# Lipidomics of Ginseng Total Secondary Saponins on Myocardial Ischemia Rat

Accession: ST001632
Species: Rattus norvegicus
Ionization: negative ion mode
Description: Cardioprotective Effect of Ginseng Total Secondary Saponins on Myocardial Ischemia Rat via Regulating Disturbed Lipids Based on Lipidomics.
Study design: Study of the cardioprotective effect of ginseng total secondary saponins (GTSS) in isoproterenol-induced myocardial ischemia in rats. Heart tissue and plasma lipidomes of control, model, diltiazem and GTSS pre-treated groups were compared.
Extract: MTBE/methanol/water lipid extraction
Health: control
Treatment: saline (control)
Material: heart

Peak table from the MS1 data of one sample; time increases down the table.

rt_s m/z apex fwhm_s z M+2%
833 696.607 3.3e3 7 - -
833 762.523 3.0e3 10 - -
833 788.524 1.9e3 11 - -
833 747.567 1.2e3 8 - -
834 688.605 5.6e3 7 - -
834 774.623 3.0e3 5 - -
834 745.646 2.7e3 4 - -
834 882.623 2.2e3 8 - -
835 890.686 9.2e3 5 1 -
835 814.633 8.8e3 8 1 -
835 958.673 2.6e3 5 - -
835 792.557 2.5e3 16 - -
835 736.480 2.5e3 17 - -
835 913.664 1.2e3 4 - -
836 916.703 1.0e4 8 1 -
836 739.511 2.8e3 10 - -
836 792.494 2.1e3 19 - -
837 828.554 1.1e4 17 1 20
837 828.578 4.0e3 14 - -
837 904.575 3.2e3 19 - -
837 923.585 2.3e3 10 - -
837 715.511 1.3e3 19 - -
839 854.578 7.1e3 16 - -
839 805.410 3.7e3 16 - -
839 742.499 3.2e3 19 - -
839 918.495 2.6e3 4 - -
840 791.490 4.5e3 21 - -
840 804.632 1.5e3 21 - -
840 790.581 1.4e3 19 - -
841 1077.739 3.8e3 4 1 -
841 600.390 3.2e3 5 - -
842 1035.766 2.8e3 7 - -
842 747.518 1.6e3 14 - -
843 1028.771 8.6e3 5 1 -
843 828.578 3.5e3 9 1 -
843 872.565 2.5e3 26 - -
843 918.549 1.9e3 8 - -
844 733.646 1.1e4 9 1 -
844 834.528 5.3e3 35 1 -
844 858.527 4.6e3 27 - -
